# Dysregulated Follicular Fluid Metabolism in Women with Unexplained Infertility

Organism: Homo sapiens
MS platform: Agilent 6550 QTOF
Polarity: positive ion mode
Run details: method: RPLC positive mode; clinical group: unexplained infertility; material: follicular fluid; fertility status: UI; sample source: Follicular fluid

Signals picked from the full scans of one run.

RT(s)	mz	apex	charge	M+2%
1185	426.675	3.5e2	-	-
1185	221.072	3.5e2	-	-
1185	132.077	3.3e2	-	-
1187	140.034	5.4e2	-	-
1187	198.092	4.8e2	-	-
1187	164.049	4.7e2	-	-
1187	205.047	4.1e2	-	-
1187	284.293	3.9e2	-	-
1187	145.965	3.2e2	-	-
1187	594.531	2.6e2	-	-
1188	137.023	8.2e2	-	-
1188	255.106	6.0e2	-	-
1188	293.242	5.8e2	-	-
1188	205.083	4.2e2	-	-
1188	254.821	3.6e2	-	-
1188	129.101	3.5e2	-	-
1188	297.240	3.2e2	-	-
1190	244.103	4.7e2	-	-
1191	157.082	1.3e3	-	-
1191	202.045	3.8e2	-	-
1192	135.053	1.8e3	-	-
1192	146.060	7.7e2	-	-
1192	172.988	4.8e2	-	-
1192	126.064	3.3e2	-	-
1192	174.055	3.2e2	-	-
1193	237.063	6.2e2	-	-
1193	221.113	4.2e2	-	-
1193	191.079	3.5e2	-	-
1193	182.080	3.4e2	-	-
1193	159.115	3.3e2	-	-
1194	148.039	7.0e2	-	-
1194	101.019	5.7e2	-	-
1194	434.855	4.6e2	-	-
1194	129.054	4.4e2	-	-
1194	211.085	3.5e2	-	-
1195	190.930	6.3e2	-	-
1195	200.001	5.5e2	-	-
1195	155.040	4.3e2	-	-
1195	163.112	3.9e2	-	-
1195	197.078	3.2e2	-	-
1195	240.055	2.9e2	-	-
1196	155.070	6.8e2	-	-
1196	112.083	6.6e2	-	-
1196	211.090	3.9e2	-	-
1196	167.142	3.3e2	-	-
1198	167.068	6.1e2	-	-
1198	199.094	5.6e2	-	-
1198	145.037	4.8e2	-	-
1198	209.152	3.6e2	-	-
1198	229.010	3.1e2	-	-
1198	209.114	2.8e2	-	-
1199	111.080	3.9e3	-	-
1199	237.147	5.6e2	-	-
1199	364.721	4.1e2	-	-
1199	143.084	3.5e2	-	-
1199	484.633	3.0e2	-	-
1201	161.059	7.5e2	-	-
1201	137.132	6.5e2	-	-
1201	124.082	4.6e2	-	-
1201	130.158	3.5e2	-	-
1202	365.103	4.9e2	-	-
1202	250.085	4.8e2	-	-
1202	221.076	3.7e2	-	-
1202	187.003	3.0e2	-	-
1203	181.083	7.2e2	-	-
1203	256.819	5.9e2	-	-
1204	149.068	9.3e2	-	-
1204	108.044	8.0e2	-	-
1204	190.847	4.2e2	-	-
1204	476.617	3.8e2	-	-
1204	317.243	3.6e2	-	-
1205	154.048	8.8e2	-	-
1205	310.075	6.9e2	-	-
1205	182.064	5.5e2	-	-
1205	211.132	3.0e2	-	-
1206	187.062	6.0e2	-	-
1206	126.055	6.0e2	-	-
1206	164.052	4.0e2	-	-
1206	313.271	3.8e2	-	-
1206	482.635	3.0e2	-	-
1207	108.067	1.3e3	-	-
1207	162.060	7.7e2	-	-
1207	118.067	6.1e2	-	-
1207	133.970	5.1e2	-	-
1207	478.615	3.5e2	-	-
1210	165.056	6.2e2	-	-
1210	125.986	5.2e2	-	-
1210	255.230	4.2e2	-	-
1210	240.158	4.1e2	-	-
1211	144.064	5.6e2	-	-
1211	200.001	4.1e2	-	-
1211	164.920	3.4e2	-	-
1211	171.058	3.3e2	-	-
1211	267.078	3.2e2	-	-
1211	252.799	3.1e2	-	-
1213	109.028	6.2e2	-	-
1213	254.822	5.8e2	-	-
1213	244.103	4.2e2	-	-
1213	265.251	3.7e2	-	-
1213	174.054	3.5e2	-	-
